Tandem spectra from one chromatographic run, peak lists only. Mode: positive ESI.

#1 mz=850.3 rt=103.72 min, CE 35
[833.5, 100];[788.8, 95];[703.4, 64];[777.6, 60];[791.6, 59];[433.6, 55];[657.4, 53];[792.5, 51];[423.1, 49];[763.4, 49];[561.0, 48];[808.8, 45];[764.8, 45];[559.5, 44];[589.6, 40];[784.9, 40];[766.6, 40];[533.6, 36];[435.3, 36];[517.6, 35];[719.5, 34];[802.5, 34];[675.5, 33];[672.7, 33];[409.3, 32];[647.3, 31];[793.6, 31];[609.1, 30];[670.8, 30];[493.2, 30];[471.5, 29];[735.3, 29];[744.7, 28];[615.0, 27];[489.6, 27];[531.5, 27].

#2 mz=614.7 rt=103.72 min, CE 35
[596.5, 100];[597.5, 94];[565.2, 91];[557.6, 61];[547.1, 57];[583.3, 57];[191.1, 40];[551.1, 38];[371.3, 38];[415.3, 35];[310.8, 34];[426.1, 33];[421.4, 30];[614.6, 29];[307.4, 27];[403.7, 26];[582.3, 25];[526.6, 24];[373.2, 24];[389.4, 24];[309.4, 23];[515.2, 23];[369.3, 23];[503.1, 22];[510.4, 22];[446.2, 22];[433.4, 21];[470.3, 20];[411.2, 20];[491.6, 20];[366.9, 20];[384.4, 19];[365.5, 19];[539.9, 17];[321.3, 17];[501.7, 17].

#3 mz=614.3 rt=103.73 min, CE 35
[596.2, 100];[307.5, 62];[582.3, 58];[309.2, 45];[567.6, 45];[546.5, 44];[597.3, 42];[485.5, 37];[564.2, 30];[556.7, 28];[319.3, 27];[519.3, 22];[564.8, 22];[570.7, 21];[375.0, 21];[424.3, 20];[497.5, 20];[442.4, 19];[551.5, 19];[512.5, 18];[571.6, 18];[306.6, 17];[579.5, 17];[415.4, 17];[336.4, 17];[484.8, 17];[511.2, 16];[396.4, 16];[256.1, 16];[506.6, 16];[281.6, 15];[509.3, 14];[568.7, 14];[490.7, 13];[456.4, 13];[483.4, 13].

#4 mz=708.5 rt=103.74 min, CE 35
[663.3, 100];[607.5, 13].

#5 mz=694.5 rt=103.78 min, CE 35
[663.4, 100];[664.4, 56];[607.3, 7];[608.3, 4].

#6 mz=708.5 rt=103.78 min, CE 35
[663.4, 100];[607.3, 12].

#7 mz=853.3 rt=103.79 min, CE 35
[834.7, 100];[795.8, 79];[835.7, 66];[785.7, 55];[664.6, 55];[762.7, 54];[505.5, 53];[816.6, 48];[789.4, 46];[657.7, 45];[806.8, 44];[765.7, 41];[475.4, 41];[649.9, 39];[729.7, 35];[633.8, 35];[656.6, 33];[365.1, 32];[818.4, 32];[443.1, 31];[659.6, 29];[767.7, 28];[803.8, 28];[735.5, 28];[775.6, 28];[762.0, 27];[321.2, 27];[771.2, 25];[802.4, 25];[579.6, 25];[325.1, 24];[515.6, 24];[341.2, 23];[358.1, 22];[540.4, 22];[715.8, 22].

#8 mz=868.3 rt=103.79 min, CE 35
[849.4, 100];[807.7, 82];[850.2, 67];[793.3, 64];[343.1, 57];[677.5, 51];[433.3, 50];[818.7, 47];[533.5, 45];[637.1, 43];[523.4, 40];[724.3, 40];[682.7, 40];[283.0, 38];[585.1, 38];[779.8, 35];[735.5, 35];[868.6, 34];[800.6, 32];[805.6, 30];[579.1, 28];[476.7, 28];[821.1, 28];[786.7, 28];[831.8, 28];[823.9, 28];[809.6, 27];[629.7, 27];[751.0, 27];[477.4, 27];[711.3, 27];[326.0, 26];[549.4, 26];[444.6, 26];[268.1, 26];[833.0, 25].

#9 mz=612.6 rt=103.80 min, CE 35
[580.9, 100];[545.4, 95];[563.2, 89];[594.6, 88];[595.4, 80];[567.4, 71];[253.2, 41];[535.3, 41];[413.5, 39];[287.5, 38];[408.5, 37];[283.4, 37];[509.4, 36];[549.5, 34];[371.3, 31];[566.4, 31];[538.3, 29];[304.1, 29];[495.3, 28];[213.0, 28];[592.5, 28];[490.6, 28];[325.4, 26];[423.2, 26];[531.2, 25];[395.8, 25];[305.5, 25];[445.0, 25];[409.3, 24];[554.5, 23];[454.5, 23];[507.5, 22];[441.3, 22];[292.4, 20];[375.0, 20];[187.3, 19].

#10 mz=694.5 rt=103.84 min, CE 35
[663.4, 100];[664.4, 62];[607.3, 5];[608.5, 5].

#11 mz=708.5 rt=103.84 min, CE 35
[663.4, 100];[607.4, 15].

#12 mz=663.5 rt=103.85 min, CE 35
[607.4, 100];[551.2, 44];[495.3, 5].

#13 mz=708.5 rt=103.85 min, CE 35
[663.4, 100];[664.4, 49];[607.3, 13];[608.3, 6].

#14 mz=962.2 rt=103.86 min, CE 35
[887.5, 100];[902.1, 90];[943.9, 81];[787.7, 75];[930.9, 74];[786.0, 60];[873.6, 60];[679.9, 56];[615.5, 52];[803.7, 50];[677.5, 48];[639.4, 47];[903.9, 47];[669.5, 45];[701.8, 42];[323.4, 41];[898.8, 38];[881.6, 37];[809.2, 35];[719.7, 35];[729.0, 34];[927.9, 34];[798.5, 33];[745.7, 33];[681.3, 32];[631.6, 31];[613.7, 30];[621.3, 29];[659.5, 29];[812.9, 28];[771.8, 28];[657.5, 27];[775.8, 27];[373.2, 27];[705.6, 27];[925.6, 26].

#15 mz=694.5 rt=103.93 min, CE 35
[663.4, 100];[664.4, 37];[607.3, 6].

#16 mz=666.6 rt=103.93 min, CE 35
[634.4, 100];[610.5, 97];[648.6, 89];[617.3, 79];[554.4, 51];[608.9, 45];[603.2, 41];[635.5, 38];[599.5, 35];[648.0, 34];[609.8, 34];[551.2, 26];[553.5, 22];[585.6, 21];[562.7, 19];[631.0, 18];[476.1, 17];[649.5, 17];[309.5, 17];[462.2, 15];[339.3, 14];[311.4, 13];[429.3, 13];[436.0, 12];[533.6, 12];[293.5, 12];[404.4, 12];[622.7, 12];[389.3, 12];[588.7, 12];[497.4, 12];[318.5, 12];[402.3, 12];[621.7, 11];[349.6, 11];[536.5, 11].

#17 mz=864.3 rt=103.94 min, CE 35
[845.6, 100];[846.6, 84];[505.6, 52];[803.5, 36];[863.9, 36];[713.7, 33];[831.7, 33];[799.5, 33];[355.2, 33];[731.3, 30];[487.3, 30];[617.8, 28];[689.6, 26];[805.8, 26];[715.5, 26];[817.8, 25];[489.2, 23];[847.2, 23];[716.6, 23];[779.8, 23];[761.6, 23];[691.2, 23];[502.9, 22];[463.6, 21];[529.1, 21];[573.2, 21];[409.3, 21];[704.3, 20];[577.3, 20];[457.4, 19];[589.7, 19];[677.5, 19];[629.9, 18];[583.5, 18];[467.5, 17];[789.5, 17].

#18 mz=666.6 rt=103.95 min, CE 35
[649.6, 100];[551.3, 68];[593.5, 63];[635.1, 55];[618.4, 51];[591.1, 48];[607.5, 46];[610.5, 43];[435.2, 38];[445.4, 38];[537.4, 32];[371.3, 29];[375.0, 29];[475.5, 27];[600.6, 26];[633.3, 26];[586.3, 26];[507.3, 26];[579.5, 25];[423.4, 25];[519.4, 25];[631.3, 24];[407.4, 24];[609.3, 23];[425.1, 23];[535.4, 22];[611.6, 21];[495.3, 21];[635.8, 21];[479.3, 21];[567.1, 20];[419.5, 19];[602.8, 19];[265.1, 18];[572.3, 18];[295.1, 18].

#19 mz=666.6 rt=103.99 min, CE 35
[610.5, 100];[617.6, 80];[648.3, 57];[635.3, 44];[554.1, 43];[599.4, 35];[609.6, 34];[634.3, 28];[616.6, 26];[649.3, 20];[606.4, 19];[592.3, 17];[450.5, 16];[578.4, 16];[620.6, 16];[506.4, 14];[589.5, 14];[630.6, 14];[557.5, 14];[443.9, 14];[603.6, 13];[478.1, 13];[392.5, 13];[376.1, 11];[561.2, 11];[593.6, 11];[411.3, 10];[363.2, 10];[429.2, 10];[311.3, 10];[314.4, 10];[208.8, 9];[271.1, 9];[253.1, 9];[279.4, 8];[480.6, 8].

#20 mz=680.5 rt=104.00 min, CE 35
[662.5, 100];[631.6, 70];[648.7, 52];[631.0, 41];[661.5, 35];[619.7, 26];[613.4, 24];[646.3, 23];[634.5, 21];[649.6, 20];[624.4, 17];[435.2, 17];[595.4, 17];[606.6, 16];[620.5, 14];[481.2, 14];[617.5, 13];[510.4, 13];[289.3, 12];[603.1, 12];[663.4, 11];[460.2, 11];[592.4, 11];[616.1, 11];[539.1, 11];[360.9, 10];[626.1, 9];[297.3, 9];[576.4, 9];[309.3, 9];[392.6, 9];[431.4, 9];[262.3, 8];[197.1, 8];[314.8, 8];[429.3, 8].

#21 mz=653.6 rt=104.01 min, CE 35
[383.3, 100];[635.5, 50];[401.2, 35];[201.0, 32];[634.8, 26];[373.3, 26];[355.2, 21];[595.2, 20];[565.4, 19];[579.3, 18];[333.3, 16];[621.4, 16];[219.0, 15];[389.4, 15];[327.2, 12];[229.1, 12];[371.2, 11];[409.2, 11];[369.4, 11];[481.2, 11];[187.0, 11];[393.3, 10];[341.1, 10];[603.5, 10];[291.2, 9];[593.4, 9];[479.4, 9];[619.6, 9];[313.3, 9];[418.9, 9];[499.6, 8];[406.8, 8];[586.2, 8];[431.3, 8];[319.4, 8];[533.1, 8].

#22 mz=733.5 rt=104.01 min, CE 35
[714.7, 100];[675.6, 72];[672.9, 65];[715.5, 60];[673.6, 59];[603.5, 45];[545.4, 32];[686.7, 30];[349.1, 30];[501.3, 30];[559.4, 29];[461.5, 27];[499.4, 26];[687.6, 25];[644.6, 25];[617.8, 24];[671.5, 23];[561.5, 22];[633.3, 22];[517.3, 21];[629.4, 21];[575.0, 21];[589.7, 21];[701.0, 21];[612.6, 19];[429.5, 19];[529.6, 18];[548.4, 18];[683.6, 18];[253.3, 18];[615.6, 18];[670.6, 17];[489.5, 17];[367.4, 17];[601.5, 17];[619.1, 16].

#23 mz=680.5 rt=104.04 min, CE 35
[662.6, 100];[661.4, 64];[631.6, 53];[649.4, 36];[606.5, 28];[624.4, 25];[620.6, 21];[630.8, 20];[648.4, 19];[492.3, 17];[619.2, 16];[616.1, 16];[568.1, 16];[622.7, 14];[633.9, 14];[613.7, 13];[543.4, 13];[541.5, 13];[607.2, 13];[325.1, 12];[617.4, 12];[605.4, 12];[621.3, 12];[406.4, 12];[499.1, 11];[646.3, 11];[561.4, 11];[421.9, 11];[603.5, 11];[392.5, 10];[331.2, 10];[591.4, 10];[613.1, 10];[506.4, 10];[389.6, 10];[447.0, 10].

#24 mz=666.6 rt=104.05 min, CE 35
[649.2, 100];[618.5, 78];[593.1, 77];[609.2, 75];[631.8, 63];[477.4, 63];[461.4, 62];[579.4, 60];[607.3, 58];[475.5, 38];[563.3, 38];[649.9, 38];[635.5, 37];[617.5, 37];[435.3, 36];[521.3, 36];[499.1, 33];[554.7, 33];[407.3, 32];[565.4, 32];[633.3, 31];[551.3, 31];[371.2, 30];[535.1, 30];[577.3, 30];[445.5, 29];[425.4, 29];[600.3, 29];[465.4, 29];[391.0, 28];[537.5, 28];[321.4, 27];[421.3, 27];[310.1, 27];[593.7, 27];[485.5, 27].

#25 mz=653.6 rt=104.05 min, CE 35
[383.3, 100];[635.3, 74];[401.3, 39];[603.4, 25];[389.5, 24];[607.5, 17];[369.4, 15];[201.0, 15];[355.1, 14];[419.3, 14];[285.3, 14];[215.1, 14];[565.3, 13];[371.5, 13];[593.5, 12];[636.2, 12];[187.0, 12];[341.2, 11];[205.1, 11];[327.3, 11];[443.4, 10];[505.3, 10];[407.2, 10];[229.0, 9];[609.5, 9];[621.3, 9];[585.7, 9];[579.2, 9];[350.7, 9];[619.4, 9];[447.4, 8];[381.1, 8];[218.8, 8];[481.1, 8];[331.4, 8];[521.4, 8].

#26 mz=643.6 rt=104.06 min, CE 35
[335.4, 100];[625.5, 43];[336.4, 25];[585.6, 21];[594.5, 20];[353.1, 16];[576.2, 15];[626.5, 14];[453.3, 12];[267.2, 11];[583.2, 10];[597.6, 9];[569.4, 9];[470.5, 8];[443.1, 8];[223.0, 7];[398.3, 7];[345.5, 6];[513.2, 6];[230.1, 6];[511.3, 6];[471.3, 6];[611.4, 6];[381.0, 6];[209.0, 6];[643.9, 6];[367.3, 6];[477.4, 5];[435.2, 5];[308.5, 5];[499.2, 4];[323.1, 4];[341.3, 4];[476.6, 4];[599.5, 4];[411.3, 4].

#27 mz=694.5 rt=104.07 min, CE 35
[663.3, 100];[607.4, 7].

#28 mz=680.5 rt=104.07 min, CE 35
[662.6, 100];[648.7, 50];[631.6, 42];[630.9, 40];[661.7, 39];[616.3, 39];[649.3, 33];[606.4, 33];[648.0, 25];[573.5, 20];[617.6, 19];[426.4, 18];[613.4, 18];[519.5, 17];[506.3, 17];[603.2, 16];[435.8, 16];[557.0, 15];[367.3, 15];[563.5, 15];[466.2, 14];[624.1, 14];[623.3, 14];[455.2, 13];[423.4, 13];[604.6, 13];[635.9, 13];[591.9, 13];[434.4, 13];[568.4, 13];[646.2, 12];[622.1, 12];[403.5, 12];[456.4, 12];[508.8, 11];[488.5, 11].

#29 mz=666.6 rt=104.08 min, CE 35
[579.3, 100];[593.3, 96];[635.4, 90];[475.3, 85];[649.0, 66];[649.6, 58];[609.1, 55];[607.1, 55];[621.4, 52];[519.4, 49];[617.8, 48];[403.2, 47];[523.6, 42];[479.3, 41];[564.8, 40];[555.7, 39];[535.4, 39];[563.4, 35];[495.4, 33];[650.5, 32];[312.9, 32];[271.1, 31];[309.2, 31];[547.3, 30];[361.2, 29];[618.5, 28];[610.0, 27];[399.3, 27];[611.5, 27];[267.2, 26];[586.6, 25];[377.3, 25];[534.7, 25];[477.4, 24];[253.0, 24];[383.4, 23].

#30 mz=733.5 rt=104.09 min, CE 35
[714.9, 100];[715.6, 87];[673.7, 52];[611.4, 38];[645.6, 36];[672.6, 33];[675.6, 31];[701.3, 30];[461.5, 30];[659.4, 30];[644.6, 29];[545.5, 29];[716.5, 28];[631.9, 27];[543.4, 24];[702.4, 24];[603.2, 23];[671.0, 22];[687.6, 21];[620.0, 19];[405.5, 19];[571.2, 18];[569.4, 18];[237.3, 17];[656.4, 17];[575.5, 17];[629.8, 17];[391.4, 17];[505.5, 17];[619.3, 16];[336.7, 16];[661.0, 16];[612.3, 16];[501.4, 16];[330.2, 16];[441.4, 15].

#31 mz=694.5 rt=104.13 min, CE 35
[663.3, 100];[607.3, 6].

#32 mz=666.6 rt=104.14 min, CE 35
[477.3, 100];[649.0, 92];[618.5, 77];[607.5, 75];[635.5, 72];[611.3, 71];[593.3, 65];[579.4, 50];[551.6, 50];[649.8, 48];[311.2, 44];[553.6, 44];[549.4, 42];[461.4, 42];[449.5, 41];[565.1, 39];[401.2, 39];[387.2, 38];[535.2, 38];[514.4, 37];[337.1, 36];[475.3, 36];[463.5, 33];[405.3, 32];[465.4, 30];[650.5, 29];[369.1, 29];[395.3, 29];[501.6, 28];[537.3, 28];[417.1, 27];[592.6, 27];[451.1, 27];[523.7, 26];[547.4, 26];[609.4, 25].

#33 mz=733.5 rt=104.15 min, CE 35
[715.5, 100];[673.6, 55];[672.6, 48];[714.5, 45];[671.9, 40];[675.7, 39];[696.8, 39];[733.9, 30];[617.1, 29];[631.6, 28];[659.6, 26];[615.5, 24];[473.5, 24];[689.4, 24];[633.5, 23];[686.4, 22];[545.5, 21];[518.4, 21];[586.7, 20];[295.1, 20];[645.3, 20];[543.6, 19];[491.6, 19];[345.4, 19];[558.9, 18];[415.3, 18];[445.4, 18];[658.7, 16];[599.6, 15];[574.8, 15];[649.4, 14];[251.2, 14];[570.4, 14];[487.3, 13];[660.5, 13];[463.7, 13].

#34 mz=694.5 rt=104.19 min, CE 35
[663.3, 100];[607.4, 8].

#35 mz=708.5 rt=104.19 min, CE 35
[663.4, 100];[607.3, 15].

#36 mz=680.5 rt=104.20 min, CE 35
[663.4, 100];[631.4, 65];[649.5, 59];[645.2, 54];[621.7, 40];[607.4, 33];[635.2, 30];[662.3, 27];[561.2, 24];[345.2, 22];[533.3, 21];[617.6, 19];[579.3, 18];[437.6, 18];[329.0, 17];[521.5, 17];[547.5, 17];[593.8, 17];[492.9, 16];[591.2, 16];[379.3, 16];[567.5, 16];[479.6, 15];[451.4, 15];[551.4, 14];[650.6, 14];[648.8, 14];[335.2, 14];[327.3, 14];[623.0, 13];[463.4, 13];[646.3, 13];[632.4, 13];[623.6, 13];[619.4, 13];[595.2, 12].

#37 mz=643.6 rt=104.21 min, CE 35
[335.3, 100];[336.4, 44];[585.5, 42];[625.5, 37];[643.8, 16];[308.7, 16];[569.4, 15];[513.3, 13];[576.3, 12];[453.3, 10];[583.3, 9];[541.7, 9];[323.4, 8];[341.3, 8];[497.3, 7];[529.6, 7];[543.3, 7];[597.1, 7];[381.2, 6];[421.2, 6];[611.3, 6];[263.3, 6];[281.1, 6];[539.5, 6];[415.1, 6];[225.4, 6];[530.9, 6];[595.5, 5];[566.7, 5];[357.1, 5];[322.7, 5];[427.2, 5];[581.7, 5];[612.2, 5];[473.6, 5];[333.3, 5].

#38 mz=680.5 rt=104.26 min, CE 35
[631.5, 100];[649.4, 81];[662.8, 80];[663.6, 75];[621.4, 66];[607.2, 49];[650.5, 34];[495.5, 32];[632.5, 29];[635.5, 26];[581.3, 24];[551.3, 23];[637.6, 21];[593.0, 20];[489.1, 20];[680.7, 20];[446.1, 20];[533.4, 18];[451.4, 16];[425.4, 15];[563.2, 15];[579.1, 14];[493.7, 14];[433.4, 14];[507.4, 14];[523.4, 14];[553.7, 13];[459.3, 13];[419.4, 13];[401.3, 13];[361.3, 13];[399.3, 12];[537.3, 12];[591.5, 12];[357.4, 12];[624.8, 11].

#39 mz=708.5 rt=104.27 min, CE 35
[663.3, 100];[607.4, 14].

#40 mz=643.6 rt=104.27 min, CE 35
[335.4, 100];[336.3, 38];[625.6, 22];[643.6, 15];[585.7, 15];[555.4, 14];[626.3, 13];[583.7, 11];[569.2, 10];[527.1, 9];[594.3, 9];[607.9, 9];[423.1, 8];[429.6, 8];[565.4, 8];[415.3, 7];[441.0, 7];[397.4, 7];[427.1, 7];[611.3, 6];[292.9, 6];[492.3, 6];[389.1, 6];[539.5, 6];[409.4, 5];[609.3, 5];[303.3, 5];[471.2, 5];[551.4, 4];[541.4, 4];[457.6, 4];[399.4, 4];[540.7, 4];[624.9, 4].

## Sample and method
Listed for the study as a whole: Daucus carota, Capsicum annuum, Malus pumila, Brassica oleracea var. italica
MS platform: LTQ-FT (Thermo Fisher Scientific)
Sample: organism: Citrus sinensis; tissue: peeled fruit; isolate: KDRI2022_SE62_KP011
Title: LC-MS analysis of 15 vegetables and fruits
